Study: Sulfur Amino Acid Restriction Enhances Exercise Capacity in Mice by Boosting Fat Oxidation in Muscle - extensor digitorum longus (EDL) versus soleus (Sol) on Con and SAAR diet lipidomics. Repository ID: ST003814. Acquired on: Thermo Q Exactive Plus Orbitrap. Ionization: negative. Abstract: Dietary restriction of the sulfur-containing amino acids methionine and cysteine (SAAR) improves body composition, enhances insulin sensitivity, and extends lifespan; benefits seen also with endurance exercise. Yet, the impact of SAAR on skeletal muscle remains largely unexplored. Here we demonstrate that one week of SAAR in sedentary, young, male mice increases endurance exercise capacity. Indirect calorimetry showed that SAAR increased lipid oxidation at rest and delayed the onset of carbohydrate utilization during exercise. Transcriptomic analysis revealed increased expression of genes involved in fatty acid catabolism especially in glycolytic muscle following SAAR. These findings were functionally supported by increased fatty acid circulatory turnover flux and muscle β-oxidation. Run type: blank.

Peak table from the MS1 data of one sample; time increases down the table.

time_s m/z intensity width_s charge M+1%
747 548.162 2.4e4 62 - -
747 553.911 2.1e4 14 - -
747 763.284 1.9e4 16 - -
747 235.098 1.8e4 30 - -
747 719.345 1.7e4 27 - -
749 577.520 3.1e4 14 - -
749 340.330 2.3e4 20 - -
749 359.878 1.6e4 27 - -
749 465.431 1.5e4 9 - -
750 410.162 1.8e4 40 - -
750 235.134 1.7e4 44 - -
750 341.830 1.6e4 24 - -
750 331.177 1.6e4 20 - -
750 357.853 1.4e4 14 - -
751 267.124 1.9e4 9 - -
751 453.395 1.7e4 11 - -
753 355.322 2.8e4 13 - -
753 201.077 2.1e4 182 - -
753 343.176 2.0e4 40 - -
753 491.317 1.8e4 29 - -
753 289.129 1.5e4 20 - -
754 357.880 2.2e4 50 - -
754 362.982 1.5e4 19 - -
756 422.928 3.7e4 213 - -
756 237.871 2.3e4 60 - -
756 355.856 1.8e4 9 - -
756 812.590 1.8e4 16 - -
756 269.103 1.7e4 7 - -
757 283.420 3.5e4 19 - -
757 255.105 3.1e4 39 - -
757 758.972 2.4e4 30 - -
757 705.962 2.3e4 174 - -
757 760.311 2.1e4 19 - -
757 271.082 1.8e4 29 - -
757 403.197 1.4e4 13 - -
759 551.504 3.9e4 11 - -
759 635.562 3.0e4 47 - -
759 509.457 2.9e4 11 - -
759 379.156 2.6e4 64 - -
759 234.872 2.0e4 34 - -
